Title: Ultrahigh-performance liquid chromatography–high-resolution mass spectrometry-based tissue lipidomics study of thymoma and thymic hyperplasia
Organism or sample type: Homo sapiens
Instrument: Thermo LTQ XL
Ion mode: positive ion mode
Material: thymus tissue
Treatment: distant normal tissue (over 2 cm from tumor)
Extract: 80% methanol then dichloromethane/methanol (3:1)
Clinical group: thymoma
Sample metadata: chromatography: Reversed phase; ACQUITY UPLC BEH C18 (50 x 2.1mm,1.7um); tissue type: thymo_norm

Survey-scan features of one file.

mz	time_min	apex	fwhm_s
812.557	10.26	5.9e3	18
766.532	10.28	1.3e4	18
813.645	10.28	8.9e3	11
687.180	10.28	7.5e3	6
745.529	10.28	6.0e3	14
877.545	10.29	7.0e3	20
813.588	10.29	6.0e3	16
776.604	10.31	1.4e4	20
666.637	10.32	1.1e4	16
684.232	10.34	1.6e4	7
797.649	10.36	9.1e3	17
775.602	10.39	7.2e4	18
793.565	10.39	6.3e3	26
132.101	10.41	8.0e4	10
802.629	10.41	8.7e3	13
835.613	10.41	5.5e3	25
824.612	10.43	2.0e4	14
196.805	10.43	7.6e3	6
714.601	10.44	1.8e4	13
816.571	10.44	1.6e4	43
686.569	10.44	1.1e4	17
720.621	10.50	6.5e3	16
720.558	10.50	6.5e3	16
778.571	10.51	1.4e4	16
864.644	10.51	9.9e3	21
586.538	10.51	6.1e3	14
634.538	10.57	1.8e4	18
746.567	10.57	1.2e4	11
662.569	10.58	2.0e4	17
749.611	10.58	9.8e3	21
704.579	10.58	7.2e3	23
132.101	10.60	7.8e4	13
196.802	10.60	8.2e3	31
754.572	10.62	6.1e4	16
746.628	10.64	6.9e3	8
734.567	10.65	3.3e4	21
599.605	10.65	1.5e4	18
596.573	10.67	2.3e4	11
502.291	10.67	1.6e4	13
810.597	10.67	1.4e4	19
596.634	10.67	6.9e3	18
596.650	10.67	6.4e3	9
118.086	10.69	8.9e4	15
822.633	10.69	2.2e4	22
174.160	10.71	7.5e4	26
660.554	10.71	3.9e4	16
689.588	10.71	1.5e4	19
735.570	10.71	1.3e4	20
780.587	10.71	1.3e4	18
196.805	10.71	7.3e3	6
550.626	10.71	6.9e3	51
773.622	10.72	3.7e4	22
113.107	10.74	5.7e4	102
584.523	10.74	2.9e4	17
596.617	10.74	2.0e4	14
596.641	10.74	7.5e3	16
596.551	10.74	7.4e3	16
688.585	10.76	4.1e4	17
596.581	10.76	2.3e4	11
597.615	10.76	1.1e4	14
612.553	10.78	5.4e4	18
480.306	10.78	7.6e3	18
774.623	10.81	8.1e3	19
196.799	10.81	7.2e3	8
796.584	10.85	8.4e3	23
174.160	10.88	7.9e4	6
145.169	10.88	7.0e4	69
773.575	10.88	8.3e3	17
848.649	10.90	2.9e4	15
184.180	10.90	5.8e3	72
770.541	10.90	5.6e3	11
800.613	10.93	5.0e4	17
702.563	10.93	6.1e3	16
702.540	10.93	5.6e3	16
730.595	10.95	2.2e4	14
752.555	10.95	1.1e4	31
132.101	11.02	8.3e4	27
145.169	11.02	7.5e4	9
174.160	11.06	8.5e4	13
550.553	11.06	1.2e4	15
167.012	11.06	8.6e3	66
114.065	11.06	5.8e3	66
145.169	11.08	7.8e4	25
324.216	11.08	2.6e4	48
151.096	11.08	7.3e3	37
103.122	11.10	1.5e4	65
732.551	11.11	1.2e4	20
143.154	11.11	9.9e3	37
798.634	11.11	8.8e3	21
460.267	11.11	8.6e3	68
240.180	11.11	6.6e3	28
113.107	11.13	5.7e4	30
115.122	11.13	4.6e4	136
782.565	11.13	6.9e3	21
174.160	11.19	8.3e4	11
100.111	11.19	2.0e4	75
196.803	11.22	5.8e3	8
478.291	11.24	1.1e4	16
760.584	11.28	8.3e4	14
631.467	11.28	8.7e3	15
